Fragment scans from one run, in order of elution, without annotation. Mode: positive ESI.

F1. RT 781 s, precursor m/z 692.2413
msms = [
    (216.150,15),
    (371.253,15),
    (390.933,16),
    (424.811,15),
    (453.294,15),
    (465.018,15),
    (496.350,23),
    (522.709,14),
    (576.413,15),
    (583.417,16),
    (620.437,19),
    (679.485,24),
    (690.502,20),
    (692.239,100)
]

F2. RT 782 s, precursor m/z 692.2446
msms = [
    (175.140,19),
    (347.230,17),
    (373.246,16),
    (409.284,16),
    (424.288,23),
    (429.306,19),
    (512.023,20),
    (547.379,16),
    (563.397,16),
    (614.096,20),
    (663.472,16),
    (664.482,17),
    (689.193,19),
    (692.244,100)
]

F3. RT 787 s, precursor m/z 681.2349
msms = [
    (101.113,16),
    (302.226,19),
    (343.232,22),
    (367.907,16),
    (381.242,16),
    (388.253,16),
    (395.257,16),
    (409.278,20),
    (431.797,16),
    (454.312,16),
    (496.339,16),
    (620.972,16),
    (627.949,16),
    (681.242,100)
]

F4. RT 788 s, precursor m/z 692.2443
msms = [
    (238.157,11),
    (352.234,11),
    (378.975,11),
    (388.253,13),
    (438.306,16),
    (438.807,17),
    (467.324,13),
    (468.330,11),
    (490.678,11),
    (553.372,14),
    (670.403,14),
    (688.159,11),
    (688.978,13),
    (692.242,100)
]

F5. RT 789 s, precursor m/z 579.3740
msms = [
    (90.976,10),
    (177.931,9),
    (179.209,9),
    (187.043,9),
    (199.069,10),
    (249.066,10),
    (291.139,9),
    (291.176,9),
    (342.159,9),
    (389.292,8),
    (411.178,9),
    (441.301,9),
    (509.195,9),
    (579.372,100)
]

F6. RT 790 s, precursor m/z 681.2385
msms = [
    (333.205,12),
    (344.232,17),
    (358.899,13),
    (431.187,12),
    (437.289,12),
    (468.317,12),
    (493.333,14),
    (509.316,13),
    (521.343,13),
    (590.440,12),
    (632.939,12),
    (678.476,16),
    (679.504,13),
    (681.237,100)
]

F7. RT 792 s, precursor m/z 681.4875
msms = [
    (173.159,17),
    (255.829,18),
    (341.137,16),
    (352.246,16),
    (401.259,19),
    (409.271,17),
    (410.769,16),
    (438.300,17),
    (468.343,19),
    (507.675,18),
    (518.365,18),
    (561.741,19),
    (677.955,17),
    (681.491,100)
]

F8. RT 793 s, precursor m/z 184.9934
msms = [
    (84.948,11),
    (98.966,85),
    (99.975,15),
    (100.960,20),
    (104.931,11),
    (116.977,100),
    (118.970,24),
    (126.973,23),
    (145.094,10),
    (148.970,12),
    (150.960,11),
    (168.087,10),
    (171.981,10),
    (183.099,10)
]

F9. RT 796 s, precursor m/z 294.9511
msms = [
    (97.962,10),
    (115.968,100),
    (117.965,33),
    (119.957,12),
    (133.984,16),
    (137.971,13),
    (161.979,11),
    (211.953,18),
    (213.952,14),
    (229.966,14),
    (247.976,11),
    (254.293,16),
    (254.315,11),
    (293.189,10)
]

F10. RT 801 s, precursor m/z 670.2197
msms = [
    (90.981,11),
    (115.077,10),
    (295.098,11),
    (350.237,11),
    (402.264,11),
    (417.273,10),
    (446.289,10),
    (633.443,10),
    (657.891,12),
    (662.810,12),
    (666.711,12),
    (667.421,15),
    (668.430,24),
    (670.221,100)
]

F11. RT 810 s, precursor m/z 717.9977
msms = [
    (107.968,18),
    (173.104,17),
    (194.128,23),
    (209.891,18),
    (274.160,17),
    (306.194,21),
    (353.235,21),
    (374.249,25),
    (409.275,17),
    (457.194,17),
    (566.040,18),
    (610.424,17),
    (713.904,22),
    (717.994,100)
]

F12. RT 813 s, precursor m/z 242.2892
msms = [
    (85.031,11),
    (100.114,11),
    (101.116,9),
    (116.975,9),
    (128.974,9),
    (130.165,11),
    (142.161,100),
    (153.174,13),
    (158.986,12),
    (175.928,9),
    (176.990,10),
    (184.209,29),
    (186.226,32),
    (242.289,85)
]

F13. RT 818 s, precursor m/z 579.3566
msms = [
    (122.074,9),
    (255.070,10),
    (275.055,8),
    (315.217,8),
    (317.107,8),
    (323.100,9),
    (325.051,9),
    (327.197,8),
    (327.235,16),
    (373.239,17),
    (400.180,9),
    (442.194,8),
    (515.298,8),
    (579.361,100)
]

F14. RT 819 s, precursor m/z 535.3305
msms = [
    (158.971,16),
    (162.998,11),
    (184.887,12),
    (184.978,11),
    (208.953,12),
    (243.046,15),
    (244.095,15),
    (261.103,12),
    (301.049,13),
    (301.215,19),
    (318.989,12),
    (351.245,12),
    (397.174,12),
    (535.327,100)
]

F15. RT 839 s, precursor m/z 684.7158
msms = [
    (157.099,8),
    (191.131,7),
    (215.151,9),
    (218.939,7),
    (238.952,8),
    (264.169,10),
    (268.112,9),
    (285.168,7),
    (365.224,7),
    (373.219,7),
    (409.263,8),
    (411.031,7),
    (682.473,9),
    (684.713,100)
]

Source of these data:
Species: Mus musculus
Mass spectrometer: maXis
Treatment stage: Treatment
Treatment: 6SL in drinking water
Time: day of treatment: d3
Material: feces
Method: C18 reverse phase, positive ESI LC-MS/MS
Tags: Metabolomics
